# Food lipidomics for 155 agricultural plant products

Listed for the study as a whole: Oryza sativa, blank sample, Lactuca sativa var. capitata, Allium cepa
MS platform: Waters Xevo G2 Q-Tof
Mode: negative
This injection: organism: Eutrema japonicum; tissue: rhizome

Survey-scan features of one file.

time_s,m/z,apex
424,756.429,1.8e2
424,691.441,4.7e2
424,698.493,1.6e2
425,1447.964,2.2e2
425,243.905,1.4e2
425,791.348,1.3e2
425,221.846,2.3e2
425,107.027,1.8e2
426,758.466,3.0e2
426,800.539,2.0e2
426,121.041,2.1e2
426,159.974,2.7e2
426,144.880,2.5e2
427,669.455,4.1e2
427,320.718,2.7e2
427,243.900,1.8e2
427,696.465,3.5e2
427,101.938,2.3e2
427,485.287,2.2e2
427,134.895,1.4e2
427,255.823,2.8e2
427,221.840,2.6e2
427,692.437,2.6e2
427,106.042,1.3e2
427,124.052,1.8e2
428,322.717,4.1e2
429,691.432,4.9e2
429,159.981,2.4e2
429,160.843,1.4e2
430,697.478,4.7e2
430,681.552,3.8e2
430,261.892,2.1e2
430,123.055,3.6e2
431,219.846,5.4e2
431,171.101,1.8e2
431,187.945,1.4e2
431,195.817,3.0e2
432,324.713,1.5e2
432,670.468,1.7e2
432,146.031,1.6e2
432,257.819,1.4e2
432,160.845,1.8e2
433,148.050,3.1e2
433,101.939,1.6e2
433,199.805,4.7e2
433,134.035,1.5e2
434,300.211,2.3e2
434,106.043,2.1e2
434,257.821,2.2e2
434,671.477,3.9e2
434,159.979,1.9e2
434,121.042,1.7e2
435,187.944,1.4e2
435,199.808,5.9e2
435,142.881,4.0e2
435,699.495,2.2e2
435,691.429,3.5e2
436,219.847,4.8e2
436,195.810,4.2e2
436,696.472,3.8e2
436,698.473,2.2e2
436,831.664,5.2e2
436,195.813,4.2e2
436,670.472,3.5e2
436,818.600,1.6e2
436,189.865,1.8e2
437,243.903,2.3e2
437,670.455,3.7e2
437,320.718,2.3e2
437,146.967,5.4e2
437,694.455,2.4e2
437,137.040,2.1e2
438,221.843,5.0e2
438,101.937,1.5e2
438,156.894,1.7e2
438,243.952,1.6e2
438,157.931,1.8e2
439,142.886,2.8e2
439,144.924,1.2e2
439,693.460,4.4e2
439,159.976,2.4e2
439,199.805,2.3e2
439,130.040,1.4e2
440,697.489,5.1e2
440,144.884,3.9e2
440,101.935,2.1e2
440,134.034,3.3e2
440,692.429,2.1e2
440,146.966,1.8e2
440,162.894,1.3e2
440,137.033,2.2e2
440,828.565,1.2e2
440,191.860,1.2e2
441,299.199,3.6e2
441,162.842,1.8e2
441,159.972,2.9e2
441,106.044,1.3e2
442,180.837,5.4e2
442,671.475,2.2e2
442,320.722,2.1e2
